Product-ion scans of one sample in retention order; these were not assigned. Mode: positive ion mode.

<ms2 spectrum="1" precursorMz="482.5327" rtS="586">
<productMz>85.9562 98.0943 163.1472 187.8974 212.2391 215.0677 226.2530 228.2356 230.2446 240.2679 242.2829 254.2850 255.2877 256.2617 256.2987 258.2804 259.2858 282.3173 283.3200 286.3128 367.8026 464.5192 465.5211 465.5640 466.5177 467.9459 480.5170 482.5326</productMz>
<h>2 2 2 2 3 2 9 3 7 3 2 26 4 3 2 12 3 6 3 3 2 18 6 2 2 2 22 100</h>
</ms2>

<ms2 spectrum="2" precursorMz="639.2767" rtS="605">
<productMz>131.0843 147.1184 148.1227 159.0795 167.0641 191.2349 211.2354 215.1387 223.0499 243.1823 248.1398 252.2650 264.2679 265.2686 271.0136 271.2043 279.1116 280.1176 297.1309 335.1776 335.2504 395.0514 395.0763 471.0812 510.5715 560.5240 636.5648 639.2832</productMz>
<h>16 11 13 12 13 12 11 25 30 16 12 19 17 15 13 32 100 15 13 16 13 11 15 13 32 11 12 14</h>
</ms2>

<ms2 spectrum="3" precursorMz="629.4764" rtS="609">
<productMz>109.0775 133.0838 137.1340 141.1670 151.1091 166.1334 177.1055 179.1457 181.1279 197.1887 209.1325 225.0598 226.1167 250.1520 259.2085 265.1888 306.2763 317.2086 319.1374 319.3292 339.2784 373.1733 373.2346 402.3852 483.5508 511.5619 541.4387 629.4750</productMz>
<h>10 15 9 8 9 9 12 8 10 12 9 12 9 9 10 9 9 9 10 10 11 11 25 8 11 8 10 100</h>
</ms2>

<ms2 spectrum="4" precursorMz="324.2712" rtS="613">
<productMz>99.0115 99.0253 101.0432 107.0853 112.0200 114.1295 115.0572 124.0869 131.0165 142.0634 147.0824 182.0975 184.2228 186.2220 186.2410 199.0913 202.1206 203.2047 210.1225 212.9557 219.1763 240.1308 266.1866 292.3083 293.1006 309.1319 322.3078 324.2712</productMz>
<h>7 8 8 9 6 8 6 9 8 6 6 6 6 7 6 8 7 7 8 6 7 8 7 8 7 7 15 100</h>
</ms2>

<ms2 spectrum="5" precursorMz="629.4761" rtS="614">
<productMz>102.0648 124.0839 136.0843 157.1224 159.1045 166.0871 176.0910 192.1134 203.0825 251.2313 262.1705 265.0720 275.1567 293.2196 314.2730 317.2086 318.2052 326.0885 345.2169 373.2297 374.2430 389.3417 510.5829 511.5613 520.5791 565.2466 576.5264 629.4735</productMz>
<h>14 14 14 13 11 13 11 12 14 12 12 12 12 11 14 29 15 14 14 12 11 11 11 22 13 12 12 100</h>
</ms2>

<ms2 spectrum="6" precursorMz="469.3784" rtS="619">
<productMz>104.9710 105.0727 109.0628 109.1013 176.0593 187.1507 200.2117 226.2569 231.2475 240.2683 243.2983 254.2865 255.2866 263.1852 266.2869 268.3001 282.3185 287.1765 288.1750 292.0396 296.3286 348.2334 355.1484 380.4193 450.5073 466.5371 467.5324 469.3748</productMz>
<h>31 46 34 34 33 48 33 57 34 79 34 100 34 40 37 65 38 36 59 32 39 33 38 36 92 36 41 63</h>
</ms2>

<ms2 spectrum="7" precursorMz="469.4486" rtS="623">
<productMz>97.1145 109.1204 133.1308 149.0465 179.0921 179.2038 195.1515 195.2154 212.2681 226.2838 228.2850 230.2851 244.3015 253.2290 254.3198 255.3203 268.3378 282.3143 282.3499 287.2194 289.2189 318.3252 349.4025 419.3558 423.2812 451.5126 466.5073 469.4464</productMz>
<h>30 34 29 41 27 38 31 26 28 63 34 32 32 33 36 39 49 29 30 64 36 28 30 30 30 28 34 100</h>
</ms2>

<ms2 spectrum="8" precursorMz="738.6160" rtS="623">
<productMz>116.0250 120.9859 146.0231 146.1387 164.0329 166.0552 184.1004 185.1053 244.1723 255.2005 277.1696 334.7551 361.2850 439.2906 460.5283 480.3731 496.4315 496.6796 511.6518 539.6931 597.5868 599.5845 601.6072 695.5657 697.5809 735.6547 736.6994 738.6101</productMz>
<h>19 39 17 17 71 18 100 23 18 16 17 22 16 25 17 16 16 16 25 16 16 39 39 22 17 16 16 46</h>
</ms2>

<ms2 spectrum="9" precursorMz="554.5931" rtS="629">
<productMz>110.1191 119.1003 123.1168 162.1027 170.2175 226.2855 237.1923 240.2980 252.3025 254.3186 255.3195 264.3068 265.3124 266.3219 268.0703 268.1907 270.3199 272.2949 282.3207 300.3322 301.3372 338.7448 518.5921 520.6584 534.6130 551.7106 552.6928 552.7681</productMz>
<h>7 8 7 8 8 8 7 7 29 25 14 100 11 9 7 8 10 11 36 7 7 8 7 8 8 16 12 9</h>
</ms2>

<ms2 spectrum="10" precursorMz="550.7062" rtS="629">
<productMz>94.8880 105.8596 113.0800 123.1322 126.1192 155.1998 219.2430 226.2849 252.3046 254.3208 256.3018 264.3051 266.3291 271.3284 280.3349 282.3137 284.3359 293.2244 397.6950 452.4990 506.5955 511.6774 520.6721 532.6099 534.6911 547.5725 548.5833 550.7077</productMz>
<h>9 10 14 11 12 9 10 12 20 43 11 21 13 10 10 15 15 12 10 9 10 12 10 11 11 10 9 100</h>
</ms2>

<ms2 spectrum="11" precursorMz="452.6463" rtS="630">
<productMz>105.0962 121.1016 123.0697 123.1527 135.1519 141.1664 169.8572 171.0512 175.1235 177.1764 179.2331 194.2234 215.2440 227.2548 229.2401 239.1149 293.9289 326.8843 350.9188 359.3822 362.8845 393.2188 404.4227 428.2195</productMz>
<h>86 64 80 81 74 70 69 70 86 81 80 83 76 80 74 67 77 80 93 74 97 100 67 93</h>
</ms2>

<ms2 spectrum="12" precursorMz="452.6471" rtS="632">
<productMz>125.1185 163.1903 181.0988 187.0869 206.2147 212.1696 237.2102 258.2327 267.0995 288.2111 333.2274 379.3916 381.3885 420.7820 423.6988 426.4204 450.4500 450.5471 450.6776</productMz>
<h>100 69 63 80 66 61 59 90 72 80 79 69 68 76 79 62 72 61 77</h>
</ms2>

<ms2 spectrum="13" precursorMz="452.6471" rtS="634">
<productMz>105.1005 109.1302 111.0794 121.1390 135.1660 137.1703 163.1876 187.0838 217.8862 223.2688 247.8601 283.7160 301.1928 331.3138 351.1689 368.2103 369.4550 413.6631 415.5090 436.6872 450.5363</productMz>
<h>68 65 60 100 67 60 56 66 58 54 55 59 55 53 55 55 71 67 68 69 59</h>
</ms2>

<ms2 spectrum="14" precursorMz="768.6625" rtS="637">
<productMz>56.9155 93.0857 111.1348 164.0309 184.0991 203.2066 229.2288 251.1341 263.2383 285.3050 292.2538 297.1419 302.2546 330.3350 331.3307 341.3533 342.3598 361.3238 480.4406 625.6021 626.6094 627.6228 627.7059 628.6258 629.6318 727.6536 766.6969 766.8068</productMz>
<h>8 8 9 13 12 8 7 9 8 8 8 10 8 12 7 48 13 15 7 36 24 100 9 59 10 7 19 10</h>
</ms2>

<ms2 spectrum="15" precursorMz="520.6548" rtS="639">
<productMz>124.1068 125.1496 133.1253 135.1398 137.1508 165.9542 167.8959 170.1806 219.2364 240.2983 249.1785 254.3190 258.3076 264.3073 268.3373 270.3216 284.3365 286.3427 343.2073 363.2728 365.3521 378.4290 464.6553 483.4637 487.8066 489.1203 518.6189 520.6556</productMz>
<h>9 7 8 10 9 7 7 10 10 8 9 22 7 10 33 11 23 14 9 9 9 7 8 8 9 9 10 100</h>
</ms2>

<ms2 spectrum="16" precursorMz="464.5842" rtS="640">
<productMz>95.1008 99.1085 124.1043 127.1277 143.0898 152.1068 165.1510 165.1868 189.0830 192.1763 199.1949 204.1351 226.2768 243.1311 243.2551 252.3012 253.2114 254.3198 285.0802 318.3017 324.2845 327.3344 333.2813 419.3325 428.1140 448.4512 462.4330 462.5519</productMz>
<h>91 72 87 68 59 88 71 76 79 66 100 61 62 70 62 70 80 83 64 68 61 75 66 64 80 74 63 99</h>
</ms2>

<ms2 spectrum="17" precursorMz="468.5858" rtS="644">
<productMz>104.9850 108.1080 122.1142 128.1288 143.1606 152.1799 167.0620 214.2523 222.1245 228.2668 231.2923 240.3049 242.2826 244.2981 254.3220 256.3084 258.3167 272.3371 277.1812 284.3360 287.2141 297.3710 312.6600 313.3705 327.1949 451.5215 452.5119 466.4688</productMz>
<h>26 27 21 23 23 23 30 23 26 22 23 62 27 100 21 24 63 57 25 55 24 25 33 25 21 45 22 26</h>
</ms2>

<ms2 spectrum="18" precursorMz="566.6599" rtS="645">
<productMz>132.0325 133.1082 166.1004 196.1864 239.2936 240.2601 240.2893 254.2953 256.2800 258.2986 260.2596 268.3170 269.3275 282.3318 283.3356 284.3114 286.3280 287.3420 296.3229 300.3100 328.3397 510.5967 511.5929 520.6278 521.3113 522.5911 563.5450 564.6434</productMz>
<h>7 7 7 7 8 7 12 7 9 8 7 15 7 100 28 78 10 9 9 7 7 13 8 7 11 10 12 13</h>
</ms2>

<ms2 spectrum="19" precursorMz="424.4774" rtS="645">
<productMz>95.0896 99.1029 102.1015 104.8759 116.1139 124.0971 166.1260 172.1851 180.1055 183.1031 201.2189 228.2488 239.1921 242.2609 256.2784 268.3127 270.3320 273.0483 281.1553 308.0167 340.3759 347.9296 373.4581 378.3180 383.4156 410.3288 422.3794 424.4779</productMz>
<h>13 20 15 12 9 28 10 25 10 13 13 32 10 12 20 14 10 11 9 11 9 11 14 13 11 11 11 100</h>
</ms2>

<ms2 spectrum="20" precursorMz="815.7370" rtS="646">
<productMz>104.1159 184.0134 184.0858 185.0878 249.0874 252.2844 264.2867 266.2944 279.2552 287.3285 293.2657 294.2640 370.3897 463.8361 507.3720 511.5916 538.6236 573.5365 615.6525 616.6375 617.6463 618.6553 621.8878 634.6530 634.6963 635.6585 752.6093 796.7230</productMz>
<h>11 11 100 16 10 18 47 10 11 11 10 11 23 12 10 18 14 12 12 39 19 17 10 19 13 31 11 11</h>
</ms2>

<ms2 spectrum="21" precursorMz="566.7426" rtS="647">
<productMz>111.1428 130.1536 149.0536 149.0779 169.1182 233.2114 237.2422 254.2745 263.1734 277.9823 284.3542 313.2374 313.3445 325.3897 338.3837 432.5118 492.6559 508.6523 510.6668 511.6598 520.6966 521.6881 522.6670 523.6664 548.6310 563.6522 564.7527 566.7372</productMz>
<h>11 10 11 13 11 10 10 11 10 10 100 10 14 10 11 10 16 10 35 12 15 25 33 19 10 10 18 35</h>
</ms2>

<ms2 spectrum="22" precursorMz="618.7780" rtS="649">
<productMz>97.1016 124.1220 125.1266 128.1323 133.1264 149.1134 150.1445 166.1453 191.1722 281.2712 291.3221 297.1021 300.9318 322.2729 333.1958 385.4189 424.9083 476.3887 520.7239 522.7129 560.6620 561.6721 562.6796 578.6270 593.8425 615.6317 616.7531 618.7747</productMz>
<h>13 20 13 17 14 18 13 14 13 13 13 14 14 17 12 13 16 13 12 13 12 21 14 15 12 13 25 100</h>
</ms2>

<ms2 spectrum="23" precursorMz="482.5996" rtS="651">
<productMz>95.0992 111.1332 121.1222 181.1806 190.1870 200.2284 201.2350 226.2873 227.2848 227.8474 228.2640 228.2881 229.2659 230.2791 240.3040 256.3019 257.3064 258.3177 259.3176 284.3501 286.3491 293.2960 313.0368 355.1548 433.3670 437.3040 464.6657 480.5881</productMz>
<h>31 26 28 28 26 34 31 42 28 26 56 27 26 31 51 61 27 100 53 26 81 28 27 30 30 27 27 83</h>
</ms2>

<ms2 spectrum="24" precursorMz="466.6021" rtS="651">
<productMz>111.1332 123.0573 127.1349 135.0386 137.0815 165.1466 166.1213 172.1945 172.7897 193.0433 194.2300 203.0608 215.1153 226.2788 240.3040 244.2944 250.2287 254.3191 258.2351 258.3157 288.7348 356.4260 378.3870 419.3830 424.5146 434.9625 450.9613 463.3617</productMz>
<h>47 47 51 51 50 51 48 48 44 43 48 44 42 43 61 63 46 70 49 47 52 46 46 43 100 45 43 44</h>
</ms2>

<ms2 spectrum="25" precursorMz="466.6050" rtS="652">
<productMz>97.0834 98.1201 149.0079 149.1463 151.0533 167.1641 172.1693 173.1985 183.1671 226.2830 230.1650 230.2840 242.2816 243.1581 255.3200 256.3042 258.3163 279.8707 287.2182 299.1378 391.7493 404.1656 424.5147 425.5148 435.0021 463.3278 463.3791 464.6541</productMz>
<h>42 30 37 32 28 28 43 31 33 34 37 34 38 38 32 33 34 37 35 34 38 35 100 34 32 33 36 31</h>
</ms2>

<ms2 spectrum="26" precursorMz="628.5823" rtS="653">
<productMz>74.1024 107.1198 109.1165 125.0773 129.0796 133.1170 153.1101 164.1373 192.1036 205.2291 213.1587 219.2354 283.2832 313.3214 326.3850 494.5903 510.0966 521.6666 523.6414 531.6554 560.5840 560.6553 561.5862 562.5898 575.5822 592.5747 626.7076 626.7640</productMz>
<h>8 7 7 6 8 8 8 7 6 7 9 8 7 18 9 18 8 8 7 7 100 11 32 15 7 7 12 10</h>
</ms2>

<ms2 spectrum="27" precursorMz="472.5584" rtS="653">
<productMz>183.1402 189.1531 194.1535 207.2074 227.1259 244.2505 258.3195 263.2763 278.9469 288.2096 288.2838 298.2274 314.9054 349.2881 371.3876 389.3489 399.4594 402.4529 424.5222 425.5115 427.6614 454.7032 470.3849 470.4498 470.5308 472.5591</productMz>
<h>10 7 7 8 10 7 14 6 7 7 8 6 7 8 7 8 5 11 13 7 6 8 8 57 6 100</h>
</ms2>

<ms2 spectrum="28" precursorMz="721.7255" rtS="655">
<productMz>159.1623 184.1292 193.9391 223.1985 235.2311 413.8565 452.5276 495.4086 496.4151 542.7119 551.4949 552.5021 553.5046 577.6884 578.6957 605.7380 607.5758 607.6277 608.5790 609.5919 625.6199 663.6499 664.6577 665.6466 681.7175 685.6421 719.0394 720.0408</productMz>
<h>6 20 6 7 8 7 6 16 12 6 83 33 6 19 13 7 100 15 51 13 6 92 48 6 6 48 24 13</h>
</ms2>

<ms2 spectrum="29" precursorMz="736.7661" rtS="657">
<productMz>121.0068 146.0414 164.0580 182.0742 184.1301 185.1324 199.1880 256.2418 269.3209 283.3536 495.4109 496.4687 510.7085 511.7257 551.4988 560.6818 577.6901 597.6647 607.5724 608.5867 610.5960 650.4533 663.6552 664.6662 665.6648 677.7853 734.0450 736.7742</productMz>
<h>16 13 16 12 100 22 11 11 12 12 15 12 19 11 32 11 11 18 32 15 13 11 20 23 12 11 16 24</h>
</ms2>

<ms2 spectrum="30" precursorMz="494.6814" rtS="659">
<productMz>100.1070 112.1173 132.1397 282.1372 301.3202 361.9091 380.2794 384.9927 401.0928 404.9402 420.7339 464.6660 475.3868 476.7012 478.6813 479.6866 488.7876 492.4371 492.4965 492.7040 494.6826</productMz>
<h>4 3 2 2 2 3 2 2 2 3 2 2 3 2 4 4 3 2 2 6 100</h>
</ms2>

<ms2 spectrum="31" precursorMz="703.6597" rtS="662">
<productMz>99.0158 131.1245 166.1476 177.0956 182.1071 184.1293 185.1296 207.1878 231.2150 307.3266 333.3066 351.2730 495.4245 521.3649 551.5001 551.5630 560.6641 569.7092 580.7427 607.5717 634.6898 639.6783 663.6639 685.6432 686.6509 701.6216 701.7875 701.8757</productMz>
<h>5 8 6 6 7 100 15 6 6 7 7 7 9 10 7 8 8 6 8 22 5 5 6 24 9 43 6 9</h>
</ms2>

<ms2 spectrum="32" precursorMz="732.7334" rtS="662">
<productMz>119.1063 133.1286 137.1429 165.1218 167.1179 179.0189 184.1272 198.1512 280.1267 299.1805 421.3611 433.4454 493.7176 496.4912 510.7231 555.5060 575.6802 607.5728 660.6848 661.7952 663.6735 664.6614 686.6482 687.6471 687.7646 688.6540 689.6573 690.6670</productMz>
<h>11 11 15 11 15 10 100 10 13 10 11 12 12 10 11 11 10 34 10 10 12 11 11 39 13 48 17 10</h>
</ms2>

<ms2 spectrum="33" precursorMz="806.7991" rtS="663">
<productMz>98.1020 101.1038 117.0885 139.1102 139.1408 140.1250 142.1424 143.1250 143.1612 144.1225 144.1564 145.1595 145.1769 146.1608 147.0261 147.1379 148.1298 184.1298 235.1739 445.4979 509.5332 510.7204 522.7125 539.7520 625.6996 690.8508 749.8684 803.9218</productMz>
<h>10 31 9 8 9 10 8 59 21 27 100 11 9 9 10 13 27 54 11 10 8 9 11 13 11 8 10 10</h>
</ms2>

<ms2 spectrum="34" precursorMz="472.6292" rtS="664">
<productMz>119.1272 123.1268 123.1511 124.1237 151.1928 159.0163 174.0545 174.1778 185.1258 203.1966 221.2150 231.1530 287.2773 293.2998 319.3526 320.9996 411.3067 426.4178 429.3376 453.5330 469.4672 469.5533 469.6582 469.7559 470.5186 470.5454 470.6567 470.9675</productMz>
<h>34 29 25 29 32 22 27 32 27 28 26 32 26 30 32 26 21 34 29 20 21 23 100 23 23 25 55 26</h>
</ms2>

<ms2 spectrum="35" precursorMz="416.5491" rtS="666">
<productMz>95.1134 97.0954 119.1247 121.1359 140.1260 149.1727 190.2072 206.1397 209.1794 224.2853 280.8432 304.3544 309.7052 314.2808 317.2696 345.3442 367.9931 369.9369 371.3569 371.3990 373.3210 373.4516 375.4290 381.1479 391.2708 414.3553 414.4711</productMz>
<h>57 34 54 100 32 51 40 27 49 38 28 37 22 31 33 26 34 32 33 76 29 46 36 21 29 27 52</h>
</ms2>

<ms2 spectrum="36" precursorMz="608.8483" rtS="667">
<productMz>109.1393 121.1381 123.1529 132.1451 205.1846 212.1283 219.2052 276.3237 281.8903 283.6954 296.3131 343.3963 369.8795 464.3581 492.6954 494.6894 511.7191 520.7319 521.7399 532.6677 551.1375 554.7653 588.7500 605.7780 606.7491 606.8226 606.8707 608.8493</productMz>
<h>56 37 34 34 34 38 34 38 34 38 38 37 41 38 60 33 52 72 38 34 34 38 41 65 100 40 63 66</h>
</ms2>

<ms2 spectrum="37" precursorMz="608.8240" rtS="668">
<productMz>109.1383 123.1547 164.1495 166.1422 177.1531 221.1436 271.2209 280.3293 307.3255 311.0450 314.1980 323.2805 323.4020 336.3752 338.4128 341.3008 474.5656 492.6776 510.6956 520.7163 538.7231 550.5093 591.7794 605.7498 606.5790 606.7367 606.7513 606.8516</productMz>
<h>46 41 34 37 37 45 34 53 44 35 36 34 34 34 47 39 41 34 44 94 63 34 39 39 42 46 38 100</h>
</ms2>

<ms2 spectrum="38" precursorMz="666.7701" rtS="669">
<productMz>136.1525 142.9169 151.1239 246.7756 252.3176 263.3305 264.3203 265.3256 282.3344 283.3334 292.3538 311.3645 335.3609 339.2310 352.4248 510.6593 511.6657 520.6864 538.6890 540.5685 619.7456 628.7343 629.7381 630.7390 638.8249 648.7593 663.8921 664.8846</productMz>
<h>6 8 6 6 24 6 100 14 17 9 6 6 8 8 8 18 10 9 7 6 7 7 6 17 6 6 8 8</h>
</ms2>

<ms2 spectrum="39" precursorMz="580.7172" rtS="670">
<productMz>112.1364 119.9167 141.1839 189.8075 206.1389 251.1965 254.3194 256.2935 258.2749 264.3030 269.3362 281.3425 282.3137 282.3549 283.3553 284.3380 293.2974 301.1697 309.2511 338.4134 345.3531 511.6227 520.6583 521.6571 522.6693 577.6392 578.6930 578.7417</productMz>
<h>7 7 9 9 8 8 55 12 7 20 14 14 9 100 15 22 8 7 7 7 8 8 14 8 7 7 12 30</h>
</ms2>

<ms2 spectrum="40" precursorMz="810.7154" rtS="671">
<productMz>114.9408 131.0640 144.1328 166.1202 184.0989 191.2069 222.1298 243.1086 245.2583 252.3099 264.3080 265.3009 286.3361 309.3805 374.3388 422.3654 511.5013 539.6944 625.6018 625.7217 634.6918 635.7067 689.7330 749.6134 752.6317 796.2932 808.9726 810.7208</productMz>
<h>8 8 9 9 100 7 9 7 8 7 17 8 9 8 8 8 8 9 8 8 12 9 8 15 8 9 10 12</h>
</ms2>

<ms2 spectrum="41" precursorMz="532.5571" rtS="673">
<productMz>97.0807 109.1003 123.1192 133.0657 151.0875 152.0836 166.1059 195.1267 203.1773 207.0891 212.2441 233.1546 256.2634 270.3201 280.2681 284.3015 291.2377 324.3314 491.4295 493.4429 494.5356 495.2353 512.5253 529.5659 529.6270 530.4782 530.5664 532.5574</productMz>
<h>9 10 16 13 10 9 9 11 8 11 10 12 9 9 17 9 9 9 20 9 17 12 9 27 11 9 16 100</h>
</ms2>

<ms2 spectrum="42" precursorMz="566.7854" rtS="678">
<productMz>127.1214 164.0882 245.3006 258.2234 279.1939 281.3406 282.3539 286.2134 379.1869 396.3170 464.6530 465.6657 466.6505 492.6937 492.7546 497.2087 510.7094 511.7104 518.5774 520.7291 520.8105 524.7267 525.7288 551.7408 563.6769 564.7678 564.8198 566.7869</productMz>
<h>28 25 31 29 25 30 37 24 25 24 25 34 24 25 30 26 73 44 31 100 26 28 24 31 67 62 38 56</h>
</ms2>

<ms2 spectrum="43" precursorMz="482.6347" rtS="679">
<productMz>123.1434 125.1613 144.1441 147.1551 149.0567 169.2198 179.2268 228.2789 230.2918 242.2947 256.3071 270.3398 275.3448 310.3742 313.2739 340.7775 377.3514 389.3396 392.9213 405.6527 423.5067 434.3845 467.5533 479.7846 480.4598 480.6555 480.7436</productMz>
<h>6 6 6 7 5 6 7 9 6 5 6 6 7 6 6 6 5 6 6 7 5 6 6 5 6 100 6</h>
</ms2>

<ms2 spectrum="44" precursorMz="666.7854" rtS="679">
<productMz>133.1147 135.9949 161.1162 193.2340 210.2226 211.2657 247.2951 251.2888 251.3140 264.3256 265.3282 282.3398 283.3217 370.4261 384.4706 510.6729 511.6812 550.6949 628.7466 630.7485 631.7507 632.7527 648.7639 650.7736 662.8996 663.8985 664.7128 664.8033</productMz>
<h>6 6 6 6 6 9 9 6 7 100 31 15 8 9 9 25 11 6 7 8 7 6 7 15 7 10 8 8</h>
</ms2>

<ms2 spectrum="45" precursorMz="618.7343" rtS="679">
<productMz>95.1060 97.1232 117.0761 144.1394 177.1490 180.2182 184.2086 219.2589 239.2004 256.3159 257.3153 264.3224 268.3306 279.2940 284.3572 288.2592 323.3896 326.8559 331.3930 342.3842 343.3844 345.4061 426.4944 483.5674 565.4114 586.8114 616.6680 618.7284</productMz>
<h>12 17 9 13 9 11 12 11 9 16 10 50 10 9 11 10 9 9 11 16 11 9 9 12 11 11 10 100</h>
</ms2>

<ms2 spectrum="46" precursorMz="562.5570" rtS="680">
<productMz>124.0913 137.1040 144.1208 149.0375 197.2416 219.1211 242.2626 242.2997 256.2714 264.2864 275.2191 280.2846 282.3352 284.3171 286.3330 314.0100 320.3186 326.3307 341.3264 366.4370 478.5706 508.5807 508.6121 510.6077 522.5925 560.4134 560.6251 562.5571</productMz>
<h>12 15 12 15 12 12 12 13 12 13 12 12 22 62 20 12 14 13 15 11 12 16 12 17 14 17 15 100</h>
</ms2>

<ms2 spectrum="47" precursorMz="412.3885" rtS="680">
<productMz>105.0782 115.1165 119.0939 141.1533 149.0472 155.1266 158.1660 172.1840 176.1431 194.9340 234.0475 264.1822 270.2946 300.2121 301.1532 306.3465 323.1818 343.2682 345.2083 359.3576 371.2472 396.4105 400.4339 404.4017 409.9854 410.2270 410.4759 412.3860</productMz>
<h>9 9 6 10 6 6 11 10 8 12 9 8 6 10 12 9 7 5 8 8 9 6 10 7 8 6 26 100</h>
</ms2>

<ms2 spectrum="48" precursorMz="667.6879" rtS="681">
<productMz>118.0937 161.1407 211.2251 252.2848 253.2922 262.2686 264.2863 265.2908 265.3248 282.2986 282.3417 283.2864 284.3070 286.3306 292.3221 300.3065 366.3914 367.4063 384.4164 440.4953 466.5662 509.8142 510.5961 517.5670 618.6671 630.6716 650.7007 664.6761</productMz>
<h>5 5 8 34 8 5 100 17 5 11 5 8 6 5 6 10 14 6 7 6 5 6 18 5 7 14 8 6</h>
</ms2>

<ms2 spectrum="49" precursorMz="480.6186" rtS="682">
<productMz>95.0992 113.1499 125.1434 135.0271 137.1490 147.1397 200.2238 211.2029 226.2849 226.9929 230.2784 240.3026 242.2803 256.2991 257.0226 257.3076 258.3185 259.0471 266.3254 280.2485 293.1904 345.3036 353.2542 405.2152 409.0499 478.1969 478.3490</productMz>
<h>58 52 56 57 42 43 42 42 94 48 54 83 50 55 59 54 100 46 44 46 82 60 62 41 52 53 41</h>
</ms2>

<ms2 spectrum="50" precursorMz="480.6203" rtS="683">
<productMz>98.1121 109.1140 179.0439 198.2544 211.1485 215.2498 221.2644 226.2821 230.2758 254.3213 256.3033 258.3155 267.1798 268.3367 283.1250 284.3346 299.3362 352.7767 360.1405 376.3718 418.6919 430.6786 438.5249 465.3309 469.3060 478.5586</productMz>
<h>48 30 32 29 28 26 25 31 37 100 32 49 27 38 29 26 35 30 35 29 34 31 40 32 30 31</h>
</ms2>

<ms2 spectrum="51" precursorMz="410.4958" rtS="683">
<productMz>63.0647 95.0993 96.0731 109.1140 113.0761 119.1071 126.1173 140.1806 145.1262 149.0487 158.1795 159.1817 166.1216 173.2136 186.2161 207.1981 214.2477 239.9409 257.3068 259.9860 280.3388 293.1467 327.0594 339.1884 347.1982 368.2324 392.8031 410.4958</productMz>
<h>33 23 20 19 20 25 21 19 20 21 100 22 24 28 23 18 19 29 19 18 18 18 22 20 21 21 22 87</h>
</ms2>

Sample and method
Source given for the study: Pseudomonas aeruginosa group
Acquired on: maXis
Material: sputum culture in artificial CF medium
Setting: pH 6
Title: WinCF pH Experiments
Accession: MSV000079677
